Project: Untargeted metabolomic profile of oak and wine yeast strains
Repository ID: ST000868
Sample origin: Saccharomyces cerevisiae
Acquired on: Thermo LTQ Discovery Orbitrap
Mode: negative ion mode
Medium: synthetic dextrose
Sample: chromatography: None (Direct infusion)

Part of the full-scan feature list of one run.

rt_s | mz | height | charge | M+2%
3 | 655.013 | 2.8e5 | - | -
3 | 679.477 | 5.7e4 | - | -
4 | 654.808 | 3.6e5 | - | -
4 | 96.960 | 1.3e6 | - | -
4 | 104.044 | 3.4e4 | - | -
5 | 655.169 | 3.6e5 | - | -
5 | 338.989 | 1.7e5 | - | -
5 | 306.076 | 1.5e5 | - | -
5 | 163.806 | 8.6e4 | - | -
5 | 163.848 | 7.9e4 | - | -
5 | 72.834 | 3.4e4 | - | -
5 | 655.720 | 1.4e5 | - | -
5 | 168.991 | 8.0e4 | - | -
5 | 163.796 | 6.3e4 | - | -
5 | 163.821 | 6.0e4 | - | -
5 | 72.821 | 4.7e4 | - | -
5 | 655.869 | 4.6e4 | - | -
5 | 369.039 | 4.2e4 | - | -
5 | 72.857 | 2.1e4 | - | -
6 | 655.537 | 2.6e5 | - | -
6 | 655.228 | 2.2e5 | - | -
6 | 677.497 | 6.1e4 | - | -
6 | 72.840 | 6.0e4 | - | -
6 | 72.796 | 6.0e4 | - | -
6 | 163.777 | 5.0e4 | - | -
6 | 72.836 | 4.0e4 | - | -
6 | 163.816 | 8.1e4 | - | -
6 | 163.864 | 6.2e4 | - | -
7 | 655.138 | 3.5e5 | - | -
7 | 655.292 | 3.0e5 | - | -
7 | 216.909 | 3.0e5 | - | -
7 | 655.371 | 1.9e5 | - | -
7 | 281.248 | 1.5e5 | - | -
7 | 78.959 | 1.2e5 | - | -
7 | 256.236 | 1.0e5 | - | -
7 | 253.217 | 1.0e5 | - | -
7 | 72.809 | 6.5e4 | - | -
7 | 118.051 | 2.4e4 | - | -
7 | 96.960 | 9.9e6 | - | -
7 | 199.170 | 6.9e4 | - | -
7 | 325.184 | 4.9e4 | - | -
7 | 81.953 | 3.8e4 | - | -
8 | 654.817 | 4.7e5 | - | -
8 | 654.739 | 2.3e5 | 3 | -
8 | 171.139 | 1.3e5 | - | -
8 | 299.259 | 7.8e4 | - | -
8 | 163.695 | 7.4e4 | - | -
8 | 72.781 | 7.2e4 | - | -
8 | 163.699 | 7.1e4 | - | -
8 | 72.787 | 6.8e4 | - | -
8 | 72.754 | 6.6e4 | - | -
8 | 72.762 | 6.5e4 | - | -
8 | 116.072 | 4.4e4 | - | -
8 | 292.894 | 3.5e4 | - | -
8 | 89.025 | 4.1e5 | - | -
8 | 330.851 | 2.9e5 | - | -
8 | 655.430 | 2.6e5 | - | -
8 | 655.196 | 2.2e5 | - | -
8 | 163.790 | 9.9e4 | - | -
8 | 163.797 | 9.1e4 | - | -
8 | 163.851 | 8.7e4 | - | -
8 | 72.832 | 4.1e4 | - | -
8 | 265.148 | 3.6e4 | - | -
9 | 227.202 | 1.5e6 | - | -
9 | 654.859 | 4.4e5 | - | -
9 | 91.040 | 1.5e5 | - | -
9 | 234.878 | 1.4e5 | - | -
9 | 119.035 | 1.3e5 | - | -
9 | 271.228 | 1.2e5 | - | -
9 | 466.773 | 1.1e5 | - | -
9 | 352.833 | 1.0e5 | - | -
9 | 163.715 | 9.1e4 | - | -
9 | 98.965 | 7.3e4 | - | -
9 | 72.750 | 6.7e4 | - | -
9 | 679.535 | 5.5e4 | - | -
9 | 72.742 | 3.4e4 | - | -
9 | 79.958 | 1.1e6 | - | -
9 | 654.780 | 2.9e5 | - | -
9 | 326.585 | 1.1e5 | - | -
9 | 163.684 | 1.0e5 | - | -
9 | 87.009 | 8.4e4 | - | -
9 | 72.756 | 6.1e4 | - | -
9 | 785.822 | 5.0e4 | - | -
9 | 72.743 | 4.8e4 | - | -
9 | 195.927 | 3.8e4 | - | -
10 | 654.477 | 4.5e5 | - | -
10 | 654.413 | 3.7e5 | - | -
10 | 654.635 | 1.5e5 | - | -
10 | 370.804 | 7.7e4 | - | -
10 | 653.920 | 6.2e4 | - | -
10 | 72.717 | 6.1e4 | - | -
10 | 163.623 | 5.9e4 | - | -
10 | 311.169 | 5.4e4 | - | -
10 | 215.033 | 4.7e4 | - | -
10 | 130.088 | 4.6e4 | - | -
10 | 72.721 | 4.5e4 | - | -
10 | 163.601 | 4.4e4 | - | -
10 | 194.928 | 2.6e6 | - | -
10 | 232.883 | 2.6e6 | - | -
10 | 368.807 | 5.0e5 | - | -
10 | 98.956 | 4.8e5 | - | -
10 | 654.526 | 3.2e5 | - | -
10 | 654.599 | 2.3e5 | - | -
10 | 71.014 | 2.2e5 | - | -
10 | 196.923 | 2.2e5 | - | -
10 | 228.205 | 2.1e5 | - | -
10 | 96.963 | 1.1e5 | - | -
10 | 504.729 | 9.8e4 | - | -
10 | 97.960 | 8.2e4 | - | -
10 | 72.740 | 6.1e4 | - | -
10 | 72.748 | 4.6e4 | - | -
10 | 72.709 | 4.4e4 | - | -
10 | 310.012 | 4.1e4 | - | -
10 | 72.733 | 4.1e4 | - | -
10 | 72.735 | 3.9e4 | - | -
10 | 157.124 | 3.9e4 | - | -
10 | 233.883 | 3.3e4 | - | -
10 | 196.932 | 3.1e4 | - | -
11 | 654.681 | 3.6e5 | - | -
11 | 654.550 | 2.3e5 | - | -
11 | 163.702 | 9.2e4 | - | -
11 | 163.661 | 8.4e4 | - | -
11 | 679.515 | 6.5e4 | - | -
11 | 72.765 | 4.4e4 | - | -
11 | 72.737 | 4.1e4 | - | -
11 | 655.444 | 2.1e5 | - | -
11 | 163.720 | 5.4e4 | - | -
11 | 72.757 | 2.7e4 | - | -
12 | 96.970 | 4.6e5 | - | -
12 | 163.758 | 1.1e5 | - | -
12 | 234.883 | 8.0e4 | - | -
12 | 195.683 | 6.6e4 | - | -
12 | 72.852 | 2.0e4 | - | -
12 | 194.937 | 6.0e5 | - | -
12 | 654.996 | 4.2e5 | - | -
12 | 232.893 | 3.2e5 | - | -
12 | 314.979 | 2.2e5 | - | -
12 | 495.042 | 1.8e5 | - | -
12 | 224.948 | 1.2e5 | - | -
12 | 102.056 | 1.2e5 | - | -
12 | 163.739 | 8.2e4 | - | -
12 | 272.056 | 7.0e4 | - | -
12 | 404.043 | 5.2e4 | - | -
12 | 434.928 | 4.9e4 | - | -
12 | 654.957 | 3.7e5 | - | -
12 | 654.922 | 3.7e5 | - | -
12 | 655.169 | 3.1e5 | - | -
12 | 59.014 | 1.5e5 | - | -
12 | 254.958 | 1.0e5 | - | -
12 | 280.985 | 6.8e4 | - | -
12 | 163.707 | 6.2e4 | - | -
12 | 72.781 | 5.5e4 | - | -
12 | 289.033 | 3.1e4 | - | -
13 | 277.023 | 6.2e5 | 1 | -
13 | 163.800 | 1.0e5 | - | -
13 | 163.807 | 9.6e4 | - | -
13 | 163.764 | 8.7e4 | - | -
13 | 406.763 | 6.1e4 | - | -
13 | 72.796 | 5.8e4 | - | -
13 | 118.051 | 2.7e4 | - | -
13 | 655.563 | 2.5e5 | - | -
13 | 163.785 | 8.8e4 | - | -
13 | 655.691 | 8.0e4 | - | -
13 | 163.844 | 7.6e4 | - | -
13 | 158.970 | 7.1e4 | - | -
13 | 232.902 | 6.6e4 | - | -
13 | 180.060 | 4.3e4 | - | -
13 | 679.526 | 3.9e4 | - | -
13 | 72.840 | 3.6e4 | - | -
13 | 163.915 | 2.6e4 | - | -
14 | 655.229 | 4.7e5 | - | -
14 | 146.046 | 4.4e5 | - | -
14 | 277.033 | 4.4e5 | - | -
14 | 134.916 | 2.2e5 | - | -
14 | 326.584 | 2.1e5 | - | -
14 | 655.420 | 2.1e5 | - | -
14 | 655.608 | 1.9e5 | - | -
14 | 450.902 | 1.8e5 | - | -
14 | 270.839 | 1.3e5 | - | -
14 | 174.089 | 1.2e5 | - | -
14 | 206.937 | 1.1e5 | - | -
14 | 132.030 | 1.0e5 | - | -
14 | 217.012 | 9.6e4 | - | -
14 | 72.805 | 8.5e4 | - | -
14 | 131.035 | 5.7e4 | - | -
14 | 326.109 | 5.0e4 | - | -
14 | 281.969 | 4.1e4 | - | -
14 | 163.896 | 4.0e4 | - | -
14 | 488.857 | 3.3e4 | - | -
14 | 655.382 | 4.5e5 | - | -
14 | 145.062 | 3.6e5 | - | -
14 | 655.473 | 2.9e5 | - | -
14 | 655.536 | 2.5e5 | - | -
14 | 184.002 | 9.2e4 | - | -
14 | 352.935 | 8.7e4 | - | -
14 | 163.858 | 7.7e4 | - | -
14 | 163.876 | 7.7e4 | - | -
14 | 163.865 | 7.0e4 | - | -
14 | 72.822 | 5.6e4 | - | -
14 | 72.833 | 5.5e4 | - | -
